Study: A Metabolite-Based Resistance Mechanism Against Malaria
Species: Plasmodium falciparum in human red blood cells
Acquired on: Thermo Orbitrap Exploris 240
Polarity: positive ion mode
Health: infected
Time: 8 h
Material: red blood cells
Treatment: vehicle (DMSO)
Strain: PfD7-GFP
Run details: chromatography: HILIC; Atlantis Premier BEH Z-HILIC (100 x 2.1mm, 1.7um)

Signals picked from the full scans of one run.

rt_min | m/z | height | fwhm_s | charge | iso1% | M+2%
0.04 | 616.176 | 1.3e5 | 3 | 1 | 42 | -
0.06 | 74.098 | 6.8e4 | 5 | - | - | -
0.12 | 194.117 | 1.9e5 | 28 | - | - | -
0.12 | 393.338 | 1.2e5 | 39 | 1 | 27 | -
0.71 | 721.505 | 9.7e4 | 6 | - | - | -
0.71 | 707.489 | 8.5e4 | 5 | - | - | -
0.71 | 776.230 | 7.6e4 | 4 | 1 | 71 | -
0.73 | 554.175 | 2.6e5 | 4 | 1 | 34 | 27
0.73 | 628.193 | 2.4e5 | 4 | 1 | 46 | 30
0.73 | 663.452 | 1.9e5 | 6 | 1 | 40 | -
0.73 | 702.212 | 1.2e5 | 5 | 1 | 61 | 51
0.73 | 750.405 | 7.9e4 | 6 | 1 | 54 | 42
0.73 | 582.206 | 7.8e4 | 4 | - | - | -
0.73 | 371.100 | 7.2e4 | 5 | - | - | -
0.73 | 656.225 | 7.0e4 | 4 | - | - | -
0.75 | 615.454 | 1.2e5 | 5 | 2 | 61 | -
0.75 | 601.438 | 1.2e5 | 5 | 2 | 54 | -
0.75 | 637.467 | 1.2e5 | 6 | 2 | 74 | -
0.75 | 593.441 | 1.1e5 | 5 | 2 | 74 | -
0.75 | 659.480 | 1.1e5 | 6 | 2 | 76 | -
0.75 | 571.428 | 1.0e5 | 6 | 2 | 66 | -
0.75 | 623.451 | 9.0e4 | 6 | 2 | 54 | -
0.75 | 579.425 | 8.8e4 | 6 | 2 | 70 | -
0.75 | 557.412 | 8.7e4 | 6 | 2 | 56 | -
0.75 | 535.399 | 8.4e4 | 6 | 2 | 58 | -
0.75 | 703.506 | 8.1e4 | 6 | 2 | 95 | -
0.75 | 527.402 | 7.2e4 | 5 | 2 | 50 | -
0.75 | 725.519 | 6.6e4 | 5 | 2 | 84 | -
0.76 | 590.425 | 4.2e5 | 5 | 1 | 32 | -
0.76 | 634.451 | 3.8e5 | 5 | 1 | 41 | -
0.76 | 546.399 | 3.4e5 | 5 | 1 | 31 | -
0.76 | 678.477 | 3.3e5 | 5 | 1 | 36 | 99
0.76 | 394.352 | 2.6e5 | 7 | 1 | 22 | -
0.76 | 722.504 | 2.5e5 | 6 | 1 | 39 | -
0.76 | 502.373 | 2.4e5 | 5 | 1 | 42 | -
0.76 | 380.336 | 2.3e5 | 7 | 1 | 23 | -
0.76 | 424.362 | 2.3e5 | 9 | 1 | 23 | -
0.76 | 468.389 | 2.1e5 | 7 | 1 | 27 | -
0.76 | 378.357 | 1.9e5 | 6 | - | - | -
0.76 | 512.415 | 1.9e5 | 6 | 1 | 24 | -
0.76 | 766.529 | 1.6e5 | 5 | 1 | 36 | -
0.76 | 556.441 | 1.5e5 | 7 | 1 | 34 | -
0.76 | 333.299 | 1.4e5 | 5 | - | - | -
0.76 | 480.334 | 1.4e5 | 6 | 2 | 43 | -
0.76 | 267.171 | 1.3e5 | 6 | - | - | -
0.76 | 458.347 | 1.3e5 | 6 | 1 | 30 | -
0.76 | 600.467 | 1.2e5 | 6 | 1 | 37 | -
0.76 | 325.200 | 1.1e5 | 6 | - | - | -
0.76 | 502.347 | 1.1e5 | 7 | 2 | 63 | -
0.76 | 644.493 | 1.0e5 | 6 | 1 | 29 | -
0.76 | 524.360 | 9.7e4 | 6 | 2 | 43 | -
0.76 | 319.284 | 8.6e4 | 7 | - | - | -
0.76 | 614.482 | 8.5e4 | 7 | - | - | -
0.76 | 549.415 | 8.3e4 | 6 | 2 | 66 | -
0.76 | 370.258 | 8.1e4 | 7 | - | - | -
0.76 | 810.555 | 8.1e4 | 6 | 1 | 45 | -
0.76 | 681.494 | 8.0e4 | 4 | 2 | 82 | -
0.76 | 645.464 | 8.0e4 | 6 | 2 | 67 | -
0.76 | 322.295 | 7.9e4 | 6 | - | - | -
0.76 | 274.146 | 7.8e4 | 6 | - | - | -
0.76 | 558.151 | 7.7e4 | 5 | - | - | -
0.76 | 513.386 | 7.5e4 | 5 | - | - | -
0.76 | 546.374 | 7.5e4 | 6 | 2 | 49 | -
0.76 | 463.342 | 7.2e4 | 5 | 2 | 49 | -
0.76 | 492.363 | 6.5e4 | 5 | - | - | -
0.76 | 658.508 | 6.4e4 | 6 | - | - | -
0.76 | 458.321 | 6.2e4 | 5 | 2 | 74 | -
0.76 | 414.321 | 5.8e4 | 5 | - | - | -
0.78 | 336.310 | 3.3e5 | 6 | 1 | 18 | -
0.78 | 308.279 | 2.6e5 | 5 | - | - | -
0.78 | 291.253 | 1.3e5 | 5 | - | - | -
0.78 | 301.154 | 8.4e4 | 6 | - | - | -
0.78 | 389.170 | 6.7e4 | 11 | - | - | -
0.78 | 678.182 | 6.7e4 | 5 | - | - | -
0.78 | 433.199 | 6.6e4 | 5 | - | - | -
0.78 | 558.419 | 6.5e4 | 5 | - | - | -
0.78 | 352.305 | 5.8e4 | 6 | - | - | -
0.79 | 329.149 | 5.1e5 | 6 | 1 | 19 | -
0.79 | 254.102 | 4.4e5 | 6 | 1 | 14 | -
0.79 | 432.237 | 3.9e5 | 6 | 1 | 27 | -
0.79 | 415.211 | 2.1e5 | 6 | 1 | 26 | -
0.79 | 368.264 | 1.6e5 | 6 | - | - | -
0.79 | 299.182 | 1.4e5 | 5 | - | - | -
0.79 | 208.096 | 1.4e5 | 5 | - | - | -
0.79 | 359.159 | 1.2e5 | 7 | 1 | 23 | -
0.79 | 338.253 | 1.2e5 | 7 | - | - | -
0.79 | 386.253 | 1.1e5 | 6 | - | - | -
0.79 | 158.154 | 9.9e4 | 6 | - | - | -
0.79 | 500.379 | 9.3e4 | 6 | - | - | -
0.79 | 315.156 | 9.0e4 | 5 | - | - | -
0.79 | 286.958 | 8.7e4 | 4 | - | - | -
0.79 | 486.265 | 7.7e4 | 4 | - | - | -
0.79 | 661.155 | 7.5e4 | 6 | 1 | 47 | -
0.79 | 356.243 | 6.7e4 | 6 | - | - | -
0.79 | 366.265 | 6.2e4 | 5 | - | - | -
0.79 | 343.128 | 6.1e4 | 8 | - | - | -
0.81 | 269.128 | 4.3e5 | 6 | 1 | 15 | -
0.81 | 442.337 | 2.0e5 | 6 | 1 | 24 | -
0.81 | 178.086 | 1.6e5 | 4 | - | - | -
0.81 | 271.107 | 1.5e5 | 5 | - | - | -
0.81 | 210.112 | 1.5e5 | 4 | - | - | -
0.81 | 331.128 | 1.3e5 | 8 | - | - | -
0.81 | 293.195 | 1.0e5 | 5 | - | - | -
0.81 | 299.138 | 8.9e4 | 6 | - | - | -
0.81 | 344.242 | 5.9e4 | 10 | - | - | -
0.82 | 228.195 | 4.4e5 | 7 | 1 | 15 | -
0.82 | 392.217 | 3.7e5 | 5 | 1 | 21 | -
0.82 | 384.295 | 3.3e5 | 6 | 1 | 21 | -
0.82 | 324.237 | 1.9e5 | 5 | - | - | -
0.82 | 255.112 | 1.7e5 | 7 | - | - | -
0.82 | 367.268 | 9.7e4 | 6 | - | - | -
0.82 | 404.206 | 9.3e4 | 5 | 1 | 42 | -
0.82 | 330.227 | 8.5e4 | 6 | - | - | -
0.82 | 480.213 | 8.3e4 | 7 | - | - | -
0.82 | 361.175 | 8.3e4 | 7 | - | - | -
0.82 | 369.141 | 8.2e4 | 5 | - | - | -
0.82 | 478.196 | 8.0e4 | 8 | - | - | -
0.82 | 198.112 | 7.7e4 | 7 | - | - | -
0.82 | 405.165 | 7.6e4 | 8 | - | - | -
0.82 | 629.173 | 6.3e4 | 10 | - | - | -
0.82 | 227.127 | 6.1e4 | 6 | - | - | -
0.84 | 80.049 | 4.7e5 | 9 | - | - | -
0.84 | 375.154 | 4.4e5 | 8 | 1 | 19 | -
0.84 | 184.096 | 4.0e5 | 4 | - | - | -
0.84 | 99.100 | 3.2e5 | 7 | - | - | -
0.84 | 214.180 | 2.4e5 | 4 | - | - | -
0.84 | 152.070 | 2.4e5 | 5 | - | - | -
0.84 | 625.177 | 2.1e5 | 9 | 1 | 32 | 42
0.84 | 182.154 | 1.8e5 | 4 | - | - | -
0.84 | 82.065 | 1.7e5 | 8 | - | - | -
0.84 | 116.107 | 1.0e5 | 23 | - | - | -
0.84 | 268.211 | 9.8e4 | 9 | - | - | -
0.84 | 244.154 | 8.8e4 | 6 | - | - | -
0.84 | 287.138 | 7.0e4 | 8 | - | - | -
0.84 | 481.217 | 6.7e4 | 6 | - | - | -
0.84 | 274.164 | 5.9e4 | 6 | - | - | -
0.85 | 345.144 | 4.8e5 | 6 | 1 | 16 | -
0.85 | 272.112 | 3.1e5 | 6 | - | - | -
0.85 | 244.190 | 2.6e5 | 5 | - | - | -
0.85 | 194.081 | 2.5e5 | 7 | - | - | -
0.85 | 249.169 | 2.3e5 | 4 | - | - | -
0.85 | 354.284 | 2.3e5 | 5 | - | - | -
0.85 | 200.164 | 2.1e5 | 6 | - | - | -
0.85 | 226.180 | 2.1e5 | 5 | - | - | -
0.85 | 207.159 | 1.3e5 | 4 | - | - | -
0.85 | 231.159 | 1.1e5 | 4 | - | - | -
0.85 | 331.208 | 1.0e5 | 4 | - | - | -
0.85 | 302.196 | 9.0e4 | 6 | - | - | -
0.85 | 266.196 | 8.8e4 | 4 | - | - | -
0.85 | 180.102 | 7.1e4 | 6 | - | - | -
0.85 | 242.284 | 6.1e4 | 8 | - | - | -
0.85 | 288.180 | 5.9e4 | 9 | - | - | -
0.87 | 296.243 | 4.0e5 | 4 | - | - | -
0.87 | 377.170 | 2.1e5 | 6 | 1 | 21 | -
0.87 | 295.211 | 2.0e5 | 5 | - | - | -
0.87 | 273.167 | 2.0e5 | 3 | - | - | -
0.87 | 186.148 | 1.6e5 | 6 | - | - | -
0.87 | 479.204 | 1.1e5 | 9 | - | - | -
0.87 | 310.222 | 9.8e4 | 10 | - | - | -
0.87 | 312.237 | 9.6e4 | 6 | - | - | -
0.87 | 440.238 | 8.9e4 | 6 | - | - | -
0.87 | 317.149 | 6.7e4 | 6 | - | - | -
0.87 | 230.175 | 6.0e4 | 8 | - | - | -
0.88 | 317.113 | 2.7e5 | 5 | - | - | -
0.88 | 242.102 | 2.0e5 | 7 | - | - | -
0.88 | 240.086 | 1.6e5 | 6 | - | - | -
0.88 | 316.117 | 1.3e5 | 4 | - | - | -
0.88 | 540.233 | 1.2e5 | 6 | - | - | -
0.88 | 624.170 | 1.1e5 | 8 | - | - | -
0.88 | 422.228 | 9.3e4 | 6 | - | - | -
0.88 | 496.207 | 9.0e4 | 6 | - | - | -
0.88 | 325.248 | 8.9e4 | 6 | - | - | -
0.88 | 524.202 | 8.2e4 | 6 | - | - | -
0.88 | 395.181 | 6.9e4 | 5 | - | - | -
0.88 | 318.190 | 6.0e4 | 11 | - | - | -
0.88 | 542.249 | 5.7e4 | 6 | - | - | -
0.90 | 268.175 | 3.8e5 | 5 | - | - | -
0.90 | 378.202 | 2.9e5 | 5 | 1 | 20 | -
0.90 | 228.123 | 2.0e5 | 4 | - | - | -
0.90 | 528.233 | 1.7e5 | 6 | 1 | 33 | -
0.90 | 412.341 | 1.6e5 | 5 | - | - | -
0.90 | 198.148 | 1.5e5 | 6 | - | - | -
0.90 | 355.126 | 1.4e5 | 5 | - | - | -
0.90 | 237.133 | 1.4e5 | 5 | - | - | -
0.90 | 284.170 | 1.4e5 | 5 | - | - | -
0.90 | 421.160 | 1.3e5 | 4 | - | - | -
0.90 | 216.159 | 1.3e5 | 5 | - | - | -
0.90 | 409.160 | 1.3e5 | 7 | - | - | -
0.90 | 285.123 | 9.8e4 | 5 | - | - | -
0.90 | 296.206 | 8.5e4 | 8 | - | - | -
0.90 | 450.357 | 8.3e4 | 5 | - | - | -
0.90 | 445.287 | 8.2e4 | 5 | - | - | -
0.92 | 386.326 | 4.0e5 | 5 | 1 | 19 | -
0.92 | 237.169 | 3.9e5 | 4 | - | - | -
0.92 | 398.326 | 3.6e5 | 5 | 1 | 24 | -
0.92 | 314.217 | 3.2e5 | 4 | - | - | -
0.92 | 298.185 | 2.6e5 | 6 | - | - | -
0.92 | 244.118 | 2.5e5 | 5 | - | - | -
0.92 | 274.128 | 2.2e5 | 5 | - | - | -
0.92 | 407.180 | 1.4e5 | 7 | 1 | 29 | -
0.92 | 312.201 | 1.4e5 | 5 | - | - | -
0.92 | 281.195 | 1.4e5 | 4 | - | - | -
0.92 | 512.202 | 1.3e5 | 6 | - | - | -
0.92 | 422.326 | 1.2e5 | 4 | - | - | -
0.92 | 298.222 | 1.1e5 | 4 | - | - | -
0.92 | 494.191 | 1.1e5 | 6 | 1 | 38 | -
0.92 | 183.149 | 9.3e4 | 7 | - | - | -
0.92 | 401.261 | 9.1e4 | 6 | - | - | -
0.92 | 480.176 | 7.6e4 | 5 | - | - | -
0.92 | 423.274 | 7.5e4 | 4 | - | - | -
0.92 | 467.300 | 6.6e4 | 4 | - | - | -
0.92 | 371.100 | 6.3e4 | 5 | - | - | -
0.93 | 372.310 | 3.6e5 | 5 | - | - | -
0.93 | 253.164 | 2.6e5 | 6 | - | - | -
0.93 | 193.143 | 2.0e5 | 6 | - | - | -
0.93 | 254.159 | 1.8e5 | 6 | - | - | -
0.93 | 652.410 | 1.7e5 | 4 | - | - | -
0.93 | 326.217 | 1.7e5 | 6 | - | - | -
0.93 | 226.107 | 1.6e5 | 5 | - | - | -
0.93 | 154.086 | 1.5e5 | 6 | - | - | -
0.93 | 228.268 | 1.3e5 | 9 | - | - | -
0.93 | 370.294 | 1.1e5 | 3 | - | - | -
0.93 | 215.125 | 9.7e4 | 6 | - | - | -
0.93 | 379.248 | 7.6e4 | 4 | - | - | -
0.93 | 365.134 | 6.1e4 | 6 | - | - | -
0.95 | 564.358 | 5.5e5 | 4 | - | - | -
0.95 | 391.149 | 4.5e5 | 4 | - | - | -
0.95 | 287.080 | 4.2e5 | 4 | - | - | -
0.95 | 223.154 | 3.4e5 | 4 | - | - | -
0.95 | 238.165 | 3.3e5 | 3 | - | - | -
0.95 | 608.384 | 3.0e5 | 5 | - | - | -
0.95 | 363.154 | 2.9e5 | 5 | - | - | -
0.95 | 282.191 | 2.9e5 | 4 | - | - | -
0.95 | 214.107 | 2.4e5 | 5 | - | - | -
0.95 | 230.247 | 2.4e5 | 6 | - | - | -
0.95 | 230.102 | 2.3e5 | 3 | - | - | -
0.95 | 267.180 | 2.1e5 | 4 | - | - | -
0.95 | 228.232 | 1.9e5 | 3 | - | - | -
0.95 | 347.123 | 1.9e5 | 4 | - | - | -
0.95 | 562.342 | 1.8e5 | 4 | - | - | -
0.95 | 188.128 | 1.7e5 | 5 | - | - | -
0.95 | 379.149 | 1.7e5 | 4 | - | - | -
0.95 | 200.091 | 1.6e5 | 3 | - | - | -
0.95 | 544.228 | 1.5e5 | 4 | - | - | -
0.95 | 182.190 | 1.5e5 | 4 | - | - | -
0.95 | 349.139 | 1.4e5 | 6 | - | - | -
0.95 | 606.369 | 1.3e5 | 5 | - | - | -
0.95 | 254.196 | 1.1e5 | 3 | - | - | -
0.95 | 430.264 | 1.1e5 | 4 | - | - | -
0.95 | 171.185 | 1.1e5 | 6 | - | - | -
0.95 | 232.118 | 1.1e5 | 5 | - | - | -
0.95 | 440.336 | 1.0e5 | 4 | - | - | -
0.95 | 518.316 | 1.0e5 | 4 | - | - | -
0.95 | 650.438 | 9.6e4 | 4 | - | - | -
0.95 | 474.290 | 9.5e4 | 4 | - | - | -
0.95 | 377.134 | 9.3e4 | 6 | - | - | -
0.95 | 210.076 | 8.0e4 | 8 | - | - | -
0.95 | 650.395 | 8.0e4 | 5 | 2 | 59 | -
0.95 | 703.574 | 7.3e4 | 5 | - | - | -
0.95 | 694.420 | 7.2e4 | 6 | - | - | -
0.95 | 628.381 | 7.2e4 | 4 | 2 | 116 | -
0.95 | 672.408 | 5.8e4 | 8 | - | - | -
0.96 | 246.170 | 3.8e5 | 6 | - | - | -
0.96 | 190.979 | 3.5e5 | 3 | - | - | -
0.96 | 125.107 | 3.3e5 | 4 | - | - | -
0.96 | 319.128 | 3.2e5 | 3 | - | - | -
0.96 | 89.059 | 3.1e5 | 3 | - | - | -
0.96 | 201.138 | 3.1e5 | 3 | - | - | -
0.96 | 139.123 | 3.0e5 | 4 | - | - | -
0.96 | 316.211 | 2.9e5 | 4 | - | - | -
0.96 | 170.117 | 2.9e5 | 5 | - | - | -
0.96 | 133.086 | 2.8e5 | 5 | - | - | -
0.96 | 298.096 | 2.7e5 | 3 | - | - | -
0.96 | 328.232 | 2.6e5 | 4 | - | - | -
0.96 | 177.112 | 2.6e5 | 3 | - | - | -
0.96 | 182.985 | 2.2e5 | 5 | - | - | -
0.96 | 192.976 | 1.9e5 | 3 | - | - | -
0.96 | 217.154 | 1.9e5 | 3 | - | - | -
0.96 | 181.988 | 1.8e5 | 6 | - | - | -
0.96 | 202.180 | 1.7e5 | 5 | - | - | -
0.96 | 130.162 | 1.6e5 | 6 | - | - | -
0.96 | 178.122 | 1.5e5 | 3 | - | - | -
0.96 | 550.789 | 1.4e5 | 3 | - | - | -
0.96 | 187.144 | 1.3e5 | 6 | - | - | -
0.96 | 178.134 | 1.3e5 | 3 | - | - | -
0.96 | 222.148 | 1.3e5 | 5 | - | - | -
0.96 | 246.097 | 1.2e5 | 3 | - | - | -
0.96 | 174.055 | 1.2e5 | 3 | - | - | -
0.96 | 227.175 | 1.1e5 | 5 | - | - | -
0.96 | 274.201 | 1.1e5 | 3 | - | - | -
0.96 | 160.169 | 1.1e5 | 5 | - | - | -
0.96 | 253.128 | 9.3e4 | 5 | - | - | -
0.96 | 138.091 | 9.1e4 | 4 | - | - | -
0.96 | 188.164 | 8.8e4 | 6 | - | - | -
0.96 | 272.185 | 8.5e4 | 4 | - | - | -
0.96 | 238.143 | 8.2e4 | 7 | - | - | -
0.96 | 141.958 | 8.1e4 | 6 | - | - | -
0.96 | 211.144 | 6.7e4 | 6 | - | - | -
0.96 | 210.112 | 6.4e4 | 5 | - | - | -
0.96 | 157.133 | 6.2e4 | 31 | - | - | -
0.98 | 186.981 | 4.2e5 | 7 | - | - | -
0.98 | 185.983 | 2.0e5 | 7 | - | - | -
0.98 | 243.279 | 1.7e5 | 3 | - | - | -
0.98 | 167.012 | 1.1e5 | 7 | - | - | -
0.98 | 112.095 | 8.0e4 | 27 | - | - | -
0.98 | 140.995 | 6.9e4 | 11 | - | - | -
0.98 | 118.122 | 6.8e4 | 16 | - | - | -
0.98 | 156.113 | 6.5e4 | 7 | - | - | -
0.98 | 143.959 | 6.0e4 | 8 | - | - | -
0.98 | 129.102 | 5.8e4 | 9 | - | - | -
0.99 | 97.076 | 2.2e5 | 15 | - | - | -
0.99 | 100.112 | 2.1e5 | 15 | - | - | -
0.99 | 757.351 | 1.3e5 | 6 | - | - | -
0.99 | 841.111 | 1.2e5 | 5 | 3 | 129 | -
0.99 | 757.200 | 1.2e5 | 5 | - | - | -
0.99 | 797.369 | 8.2e4 | 6 | - | - | -
0.99 | 757.051 | 7.8e4 | 3 | - | - | -
1.01 | 841.389 | 1.9e5 | 5 | - | - | -
1.01 | 797.000 | 1.8e5 | 6 | - | - | -
1.01 | 890.646 | 1.5e5 | 6 | - | - | -
1.01 | 841.333 | 1.5e5 | 7 | - | - | -
1.01 | 757.301 | 1.4e5 | 5 | - | - | -
1.01 | 757.101 | 1.2e5 | 4 | - | - | -
1.01 | 890.882 | 1.2e5 | 6 | - | - | -
1.01 | 797.421 | 7.9e4 | 4 | - | - | -
1.01 | 843.721 | 7.5e4 | 6 | - | - | -
1.01 | 841.610 | 6.8e4 | 6 | - | - | -
1.02 | 841.278 | 2.8e5 | 6 | - | - | -
1.02 | 797.105 | 2.4e5 | 6 | - | - | -
1.02 | 797.053 | 2.2e5 | 6 | - | - | -
1.02 | 797.158 | 1.9e5 | 6 | - | - | -
1.02 | 841.166 | 1.9e5 | 5 | 3 | 79 | -
1.02 | 890.823 | 1.8e5 | 4 | - | - | -
1.02 | 797.211 | 1.8e5 | 6 | - | - | -
1.02 | 890.764 | 1.6e5 | 5 | - | - | -
1.02 | 841.222 | 1.3e5 | 5 | 3 | 130 | -
1.02 | 797.317 | 9.8e4 | 6 | - | - | -
1.02 | 891.057 | 8.7e4 | 6 | - | - | -
1.04 | 796.948 | 1.9e5 | 5 | - | - | -
1.04 | 261.111 | 1.7e5 | 4 | - | - | -
1.04 | 890.705 | 1.6e5 | 4 | - | - | -
1.04 | 797.264 | 1.5e5 | 3 | - | - | -
1.04 | 890.587 | 1.5e5 | 3 | - | - | -
1.04 | 90.091 | 1.2e5 | 19 | - | - | -
1.04 | 890.941 | 9.2e4 | 6 | - | - | -
1.05 | 118.086 | 2.9e5 | 18 | - | - | -
1.05 | 151.096 | 2.6e5 | 19 | - | - | -
1.05 | 173.078 | 1.6e5 | 12 | - | - | -
1.05 | 168.123 | 8.8e4 | 15 | - | - | -
1.05 | 283.191 | 6.6e4 | 13 | - | - | -
1.07 | 284.187 | 2.7e5 | 15 | 1 | 12 | -
1.10 | 80.049 | 2.5e5 | 9 | - | - | -
1.13 | 196.154 | 9.8e4 | 15 | - | - | -
1.15 | 151.058 | 8.6e4 | 15 | - | - | -
1.15 | 388.316 | 7.4e4 | 27 | - | - | -
1.15 | 232.154 | 6.2e4 | 14 | - | - | -
1.19 | 139.123 | 1.6e5 | 21 | - | - | -
1.21 | 123.055 | 4.2e5 | 5 | - | - | -
1.21 | 60.044 | 2.9e5 | 6 | - | - | -
1.22 | 175.086 | 2.6e5 | 18 | 1 | 13 | -
1.25 | 375.321 | 2.9e5 | 19 | 1 | 21 | -
1.25 | 88.075 | 2.8e5 | 24 | - | - | -
1.27 | 123.055 | 4.5e5 | 4 | 1 | 6 | -
1.27 | 60.044 | 3.9e5 | 4 | - | - | -
1.27 | 97.039 | 3.8e5 | 4 | - | - | -
1.29 | 115.123 | 1.8e5 | 17 | - | - | -
1.32 | 97.039 | 3.3e5 | 19 | - | - | -
1.32 | 144.982 | 1.5e5 | 12 | - | - | -
1.32 | 448.362 | 6.1e4 | 21 | - | - | -
1.33 | 74.097 | 9.4e4 | 9 | - | - | -
1.35 | 360.362 | 9.2e4 | 228 | - | - | -
1.35 | 310.222 | 7.4e4 | 8 | - | - | -
1.36 | 708.510 | 3.9e5 | 19 | 1 | 46 | 13
1.36 | 228.268 | 1.1e5 | 27 | - | - | -
1.36 | 256.299 | 6.0e4 | 16 | - | - | -
1.38 | 393.165 | 2.2e5 | 6 | 1 | 23 | -
1.38 | 388.253 | 2.0e5 | 15 | 1 | 16 | -
1.38 | 287.080 | 1.8e5 | 138 | 1 | 12 | -
1.38 | 198.076 | 1.7e5 | 5 | - | - | -
1.38 | 144.982 | 1.6e5 | 10 | - | - | -
1.38 | 343.331 | 9.5e4 | 23 | - | - | -
1.38 | 146.980 | 8.7e4 | 9 | - | - | -
1.38 | 352.232 | 8.6e4 | 20 | - | - | -
1.39 | 300.201 | 5.2e5 | 12 | 1 | 13 | -
1.39 | 428.373 | 4.2e5 | 5 | 1 | 31 | -
1.39 | 654.131 | 3.3e5 | 4 | 1 | 38 | 20
1.39 | 212.091 | 3.0e5 | 6 | 1 | 11 | -
1.39 | 170.117 | 3.0e5 | 5 | - | - | -
1.39 | 344.227 | 2.6e5 | 14 | 1 | 17 | 18
1.39 | 283.175 | 1.8e5 | 12 | 1 | 16 | -
1.39 | 424.341 | 1.6e5 | 4 | - | - | -
1.39 | 328.232 | 1.3e5 | 5 | - | - | -
1.39 | 414.357 | 1.3e5 | 4 | - | - | -
1.39 | 253.263 | 1.2e5 | 19 | - | - | -
1.39 | 210.110 | 1.2e5 | 3 | - | - | -
1.39 | 386.326 | 8.5e4 | 5 | - | - | -
1.39 | 372.310 | 6.8e4 | 4 | - | - | -
1.41 | 167.154 | 2.8e5 | 6 | 1 | 16 | -
1.41 | 391.149 | 2.4e5 | 11 | - | - | -
1.41 | 619.162 | 2.2e5 | 6 | 1 | 35 | -
